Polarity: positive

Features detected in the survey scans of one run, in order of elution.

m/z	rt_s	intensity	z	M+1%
147.932	544	4.2e3	-	-
220.023	546	4.7e3	-	-
166.107	548	3.6e3	-	-
229.139	548	5.7e3	-	-
217.104	549	5.4e3	-	-
220.026	550	4.3e3	-	-
270.275	552	2.9e3	-	-
229.142	552	5.3e3	-	-
794.604	554	2.8e3	-	-
185.117	555	3.7e3	-	-
148.085	555	3.0e3	-	-
229.139	557	6.3e3	-	-
217.104	557	5.9e3	-	-
229.142	558	6.0e3	-	-
768.588	560	3.5e3	1	44
807.563	560	3.3e3	-	-
220.023	562	4.8e3	-	-
217.107	564	6.5e3	-	-
236.070	565	3.1e3	-	-
807.567	566	2.9e3	-	-
229.139	567	6.7e3	-	-
361.232	568	2.9e3	-	-
429.371	568	4.1e3	1	35
209.203	570	1.6e4	-	-
284.297	570	1.3e4	-	-
393.213	570	6.9e3	-	-
312.329	570	6.6e3	-	-
310.313	570	5.4e3	-	-
167.995	570	5.1e3	-	-
280.096	570	4.9e3	-	-
140.999	570	4.2e3	-	-
316.931	570	4.0e3	-	-
133.063	570	2.8e3	-	-
179.065	570	2.6e3	-	-
217.104	572	8.3e3	-	-
229.139	572	8.2e3	-	-
569.366	574	5.8e3	1	29
217.107	575	8.2e3	-	-
166.105	575	5.0e3	-	-
756.551	576	3.3e3	1	41
236.073	580	4.2e3	-	-
229.139	582	8.0e3	-	-
236.070	583	4.2e3	-	-
787.610	585	3.0e3	-	-
229.142	586	8.0e3	-	-
229.139	589	8.2e3	-	-
834.593	590	3.0e3	-	-
811.601	590	7.3e3	-	-
810.596	592	1.8e4	-	-
136.021	592	4.3e3	-	-
884.608	593	3.5e3	-	-
415.357	595	3.3e3	-	-
431.349	595	2.6e3	-	-
453.332	595	2.6e3	1	32
416.363	595	7.2e3	1	29
229.139	596	8.7e3	-	-
738.548	596	1.8e4	1	37
166.104	596	5.2e3	-	-
217.104	598	9.3e3	-	-
220.023	598	5.3e3	-	-
166.107	599	5.3e3	-	-
783.567	600	4.3e3	-	-
664.463	600	2.8e3	-	-
209.202	600	1.7e4	-	-
312.328	600	7.6e3	-	-
393.213	600	7.4e3	-	-
310.314	600	7.0e3	-	-
280.097	600	5.4e3	-	-
132.055	600	4.5e3	-	-
167.995	600	4.4e3	-	-
346.256	600	4.3e3	-	-
832.581	601	1.5e4	1	47
149.081	601	4.9e3	-	-
725.555	601	3.5e3	-	-
229.142	601	9.1e3	-	-
217.104	603	1.0e4	-	-
217.107	604	1.0e4	-	-
236.073	605	5.2e3	-	-
234.040	605	1.8e4	-	-
218.151	605	2.9e3	-	-
162.102	607	3.0e3	-	-
722.554	607	1.6e4	1	39
558.482	610	9.8e3	1	34
518.493	610	6.9e3	1	34
217.104	611	1.0e4	-	-
492.477	611	5.1e3	1	32
229.142	612	8.9e3	-	-
125.084	612	1.9e4	-	-
220.023	613	5.6e3	-	-
248.055	613	3.9e3	-	-
430.378	614	1.9e4	1	23
788.620	614	3.4e3	-	-
123.091	615	1.1e4	-	-
110.071	615	5.4e3	-	-
185.115	620	6.7e3	1	8
220.026	625	4.6e3	-	-
217.107	626	9.3e3	-	-
788.610	627	3.3e3	-	-
229.142	627	7.9e3	-	-
218.151	629	3.1e3	-	-
220.023	629	5.0e3	-	-
137.107	629	3.4e3	-	-
167.154	629	3.7e3	-	-
152.118	629	2.6e3	-	-
138.102	630	7.7e3	-	-
393.213	630	8.2e3	-	-
280.096	630	6.5e3	-	-
141.000	630	5.6e3	-	-
316.933	630	4.2e3	-	-
111.091	631	1.3e4	-	-
150.102	631	6.2e3	-	-
109.076	631	5.1e3	-	-
274.276	631	3.8e3	-	-
230.141	631	3.3e3	-	-
166.106	631	7.6e3	-	-
274.273	631	3.6e3	1	15
100.112	631	7.2e3	1	10
97.076	632	4.9e3	-	-
724.568	633	1.7e4	-	-
663.496	634	4.3e3	-	-
437.191	634	5.5e3	1	27
881.755	635	3.5e3	-	-
338.340	635	3.3e3	1	25
361.233	635	1.3e4	-	-
713.445	635	1.0e4	1	35
359.240	635	9.3e3	1	18
229.142	635	7.1e3	-	-
218.151	635	5.5e3	-	-
326.875	635	5.1e3	-	-
301.076	635	4.9e3	1	18
123.963	635	4.6e3	-	-
441.297	635	3.9e3	1	22
425.215	635	3.4e3	-	-
316.931	635	2.7e3	-	-
106.059	635	2.1e4	-	-
158.963	635	2.0e4	-	-
165.112	635	1.2e4	-	-
121.966	635	1.1e4	-	-
217.104	635	9.7e3	-	-
148.087	635	6.3e3	-	-
189.114	635	3.7e3	-	-
421.207	635	3.1e3	-	-
447.905	635	2.8e3	-	-
854.564	636	2.3e4	1	23
261.130	636	1.9e4	-	-
305.157	636	1.6e4	-	-
523.855	636	9.7e3	-	-
620.436	636	8.4e3	-	-
866.514	636	5.4e3	-	-
749.509	636	1.8e4	-	-
810.888	636	1.6e4	-	-
884.597	636	1.5e4	-	-
896.539	636	1.2e4	-	-
721.475	636	1.1e4	-	-
856.575	636	9.4e3	-	-
393.210	636	9.2e3	-	-
306.891	636	6.2e3	-	-
922.557	636	4.9e3	-	-
886.611	636	4.4e3	-	-
791.563	636	2.3e4	2	54
761.083	636	2.2e4	-	-
474.833	636	1.9e4	-	-
764.547	636	1.6e4	-	-
842.523	636	1.4e4	-	-
860.611	636	1.2e4	1	47
785.071	636	8.6e3	-	-
784.867	636	8.5e3	-	-
309.088	636	7.8e3	-	-
328.898	636	7.4e3	-	-
823.529	636	6.9e3	-	-
544.338	636	4.6e3	-	-
319.195	636	2.3e4	-	-
779.557	636	2.2e4	2	64
577.519	636	2.2e4	1	42
232.927	636	2.1e4	-	-
800.628	636	2.0e4	1	29
776.555	636	2.0e4	1	50
751.053	636	2.0e4	1	43
321.210	636	1.9e4	-	-
464.749	636	1.9e4	2	43
385.755	636	1.8e4	2	45
425.783	636	1.8e4	-	-
362.237	636	1.7e4	-	-
502.294	636	1.7e4	1	36
392.279	636	1.6e4	-	-
386.761	636	1.6e4	2	46
707.542	636	1.6e4	-	-
198.941	636	1.6e4	-	-
404.787	636	1.5e4	-	-
689.560	636	1.5e4	1	45
764.057	636	1.4e4	1	57
793.066	636	1.4e4	-	-
426.320	636	1.4e4	2	48
364.257	636	1.4e4	-	-
405.788	636	1.3e4	2	42
331.844	636	1.1e4	-	-
463.741	636	1.1e4	-	-
410.763	636	1.1e4	2	46
738.530	636	9.9e3	-	-
750.040	636	9.6e3	-	-
